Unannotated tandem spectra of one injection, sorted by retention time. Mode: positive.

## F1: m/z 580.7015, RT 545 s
123.0395 4
164.9167 3
181.0823 2
209.0738 4
237.1071 3
249.1059 2
279.1234 2
329.1515 2
556.6903 3
580.7015 100

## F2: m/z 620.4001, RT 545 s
331.9469 4
393.9640 7
415.9665 4
455.9790 6
475.9858 6
477.9832 11
539.9976 25
541.0006 4
558.0087 8
620.3989 100

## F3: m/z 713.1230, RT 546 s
123.0396 1
181.0802 1
237.1041 1
698.4465 1
710.1049 2
710.4353 2
710.7649 1
711.0948 1
711.4319 1
713.1218 100

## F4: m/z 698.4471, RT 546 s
123.0403 1
175.1297 1
237.1053 1
679.4280 1
695.4266 4
695.7612 4
696.0935 2
696.4240 1
696.7548 1
698.4464 100

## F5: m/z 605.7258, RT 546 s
123.0385 2
133.0828 1
137.0543 1
197.0751 1
200.9491 3
447.2827 1
602.7064 1
603.3976 1
603.4639 2
605.7242 100

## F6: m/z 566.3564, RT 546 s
123.0391 13
158.9587 9
184.8849 6
193.0805 7
209.0754 6
226.9483 13
237.1061 5
282.2741 15
300.2839 17
566.3573 100

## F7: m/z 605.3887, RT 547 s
123.0388 2
137.0551 1
195.0997 1
200.9473 3
447.2854 1
602.4819 1
602.7051 1
603.0360 1
603.4583 2
605.3882 100

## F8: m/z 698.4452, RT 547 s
123.0407 1
226.9448 1
679.4177 1
679.6670 1
695.4179 2
695.7569 2
696.0914 1
696.4083 1
696.7375 1
698.4446 100

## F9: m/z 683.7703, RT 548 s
123.0390 1
628.7472 1
680.1719 1
680.6661 1
680.7467 4
681.0789 3
681.4160 3
681.7543 1
682.0817 1
683.7697 100

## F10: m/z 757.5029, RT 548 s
123.0399 1
698.1069 1
698.4466 1
698.7803 1
712.7828 2
713.1218 2
713.4598 1
713.7888 1
757.5043 100

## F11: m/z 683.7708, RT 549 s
123.0402 1
628.7522 1
629.0818 1
668.6666 1
680.1718 2
680.4213 1
680.7505 1
681.0854 2
681.4155 3
683.7703 100

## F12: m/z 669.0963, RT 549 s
123.0400 2
237.1046 1
253.1012 1
651.3975 1
666.0709 3
666.4055 4
666.7411 3
667.0764 2
667.4068 1
669.0952 100

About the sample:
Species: Mus musculus
MS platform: maXis
Preparation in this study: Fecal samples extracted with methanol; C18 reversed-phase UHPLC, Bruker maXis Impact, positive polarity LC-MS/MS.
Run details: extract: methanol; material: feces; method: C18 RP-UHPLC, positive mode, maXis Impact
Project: SEED Mouse Fecal
Keywords: mouse, fecal, SEED
Repository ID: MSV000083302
